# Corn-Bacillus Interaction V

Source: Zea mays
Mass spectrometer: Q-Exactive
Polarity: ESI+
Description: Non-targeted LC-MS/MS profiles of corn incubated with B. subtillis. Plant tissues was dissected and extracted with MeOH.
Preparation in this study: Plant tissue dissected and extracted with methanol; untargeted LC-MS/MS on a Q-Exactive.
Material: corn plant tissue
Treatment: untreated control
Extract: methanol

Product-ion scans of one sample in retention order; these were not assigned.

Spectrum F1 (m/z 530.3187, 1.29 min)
530.3191  1.000
260.1652  0.357
288.1602  0.251
270.1478  0.126
243.1362  0.117
100.0764  0.116
512.9904  0.072
211.0724  0.066
340.2079  0.061
348.1472  0.059
140.0700  0.055

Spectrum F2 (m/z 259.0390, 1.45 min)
213.0073  1.000
121.0285  0.856
236.9875  0.646
231.0180  0.406
218.9767  0.342
237.9123  0.119
214.0143  0.106
194.9994  0.103
237.9930  0.040

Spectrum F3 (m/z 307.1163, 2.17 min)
307.1199  1.000
220.9088  0.069
130.0872  0.067
177.0563  0.062
81.0703  0.043
93.0705  0.042
207.1395  0.039
97.0653  0.039
120.9159  0.035
239.3026  0.035

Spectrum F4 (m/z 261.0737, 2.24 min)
261.0733  1.000
90.9769  0.274
237.9125  0.119
197.0156  0.101
245.0847  0.094
121.0301  0.091
84.9603  0.044
203.0730  0.040
159.0815  0.033
215.0254  0.031
161.9916  0.027
149.0253  0.026
116.0538  0.026
201.1295  0.024

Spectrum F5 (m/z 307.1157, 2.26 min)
307.1194  1.000
177.0547  0.805
130.0879  0.294
245.0844  0.128
227.0739  0.125
145.0297  0.121
120.0815  0.107
289.1095  0.097
289.1416  0.092
297.2933  0.077
289.0770  0.077
84.9602  0.076
290.1501  0.075
128.9719  0.069

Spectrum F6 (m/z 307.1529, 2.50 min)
307.1566  1.000
291.1271  0.051
116.0717  0.050
191.1089  0.045
95.0859  0.042
124.0879  0.038
109.0656  0.038
256.2751  0.033
105.0707  0.032
155.0855  0.031
112.0362  0.028

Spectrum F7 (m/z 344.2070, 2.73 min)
344.2050  1.000
303.1235  0.071
89.0608  0.043
253.0935  0.027
327.1294  0.027
305.1391  0.025
281.0838  0.024
301.2613  0.024
123.0814  0.023
164.8499  0.021
177.1123  0.020

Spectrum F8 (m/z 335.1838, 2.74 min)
335.1884  1.000
319.1591  0.047
320.7865  0.040
95.0865  0.037
143.0865  0.036
93.0707  0.035
175.0777  0.031
105.0707  0.029

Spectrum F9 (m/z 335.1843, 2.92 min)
335.1826  1.000
251.1278  0.083
81.0706  0.041
301.1486  0.036
299.1314  0.036
317.1771  0.035
95.0863  0.033
241.1253  0.027
191.1087  0.027
231.1866  0.027
291.1598  0.026
161.0984  0.025
185.0993  0.025
295.1198  0.024

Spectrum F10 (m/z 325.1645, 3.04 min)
256.1571  1.000
257.1617  0.184
325.1663  0.171
193.0867  0.128
181.0858  0.081
107.0869  0.041

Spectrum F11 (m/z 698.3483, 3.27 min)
698.3478  1.000
396.1647  0.215
670.4216  0.037
88.0779  0.028
98.0038  0.027

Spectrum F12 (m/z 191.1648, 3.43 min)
167.9772  1.000
139.9823  0.662
133.0649  0.614
128.0194  0.556
116.9664  0.438
105.9631  0.357
165.0659  0.262
107.9599  0.220
105.0701  0.153
154.9715  0.139
116.0510  0.138
168.9801  0.129
133.0545  0.113
149.9548  0.101

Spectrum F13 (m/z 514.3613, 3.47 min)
133.0862  1.000
89.0599  0.697
191.1281  0.178
115.0767  0.144
140.0688  0.073
134.0907  0.042

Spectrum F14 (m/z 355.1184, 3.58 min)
137.0599  1.000
231.0656  0.108
90.9767  0.107
138.0631  0.103
220.9359  0.090
109.0660  0.079
136.0637  0.045

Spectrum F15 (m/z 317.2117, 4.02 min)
203.1066  1.000
317.2163  0.761
204.1133  0.208
95.0862  0.181
121.1019  0.111
81.0706  0.087
299.2031  0.077
93.0708  0.074
171.0825  0.071
299.1696  0.069
123.1180  0.068
147.1178  0.068
157.1030  0.066
109.1024  0.066

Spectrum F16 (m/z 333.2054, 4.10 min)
333.2030  1.000
315.1977  0.094
175.0986  0.068
109.1021  0.066
83.0863  0.065
271.1728  0.056
289.1825  0.051
81.0703  0.050
125.0971  0.050
317.2159  0.049
267.0998  0.045
317.1233  0.044
121.1019  0.043
95.0496  0.042

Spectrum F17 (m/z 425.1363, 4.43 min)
425.1365  1.000
220.9381  0.020
90.9777  0.020
232.9311  0.009
95.0864  0.007
250.9425  0.007
119.0865  0.006
107.0865  0.006
147.1178  0.006
409.1682  0.005

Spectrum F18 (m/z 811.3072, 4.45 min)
425.1365  1.000
426.1403  0.285
409.1621  0.173
184.0736  0.107
427.1479  0.060

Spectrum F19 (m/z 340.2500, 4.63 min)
136.0619  1.000
340.2498  0.153
267.1223  0.126
137.0665  0.055
95.0856  0.055
149.0598  0.043
107.0503  0.042

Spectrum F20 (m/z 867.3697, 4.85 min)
453.1676  1.000
454.1708  0.299
437.1937  0.145
455.1674  0.075

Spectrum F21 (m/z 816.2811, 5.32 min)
309.0750  1.000
91.0543  0.507
291.0645  0.262
310.0785  0.196
399.1228  0.132
215.0338  0.118
321.0755  0.076
184.0731  0.056
631.5668  0.055
292.0681  0.053
87.0442  0.047
92.0575  0.046
447.3466  0.043
400.1271  0.041

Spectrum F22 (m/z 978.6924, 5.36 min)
131.0703  1.000
103.0754  0.147
117.0911  0.116
132.0737  0.060
447.3469  0.053
189.1123  0.048
175.1329  0.046

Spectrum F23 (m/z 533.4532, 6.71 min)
533.4542  1.000
95.0862  0.007
282.2802  0.005
81.0704  0.005
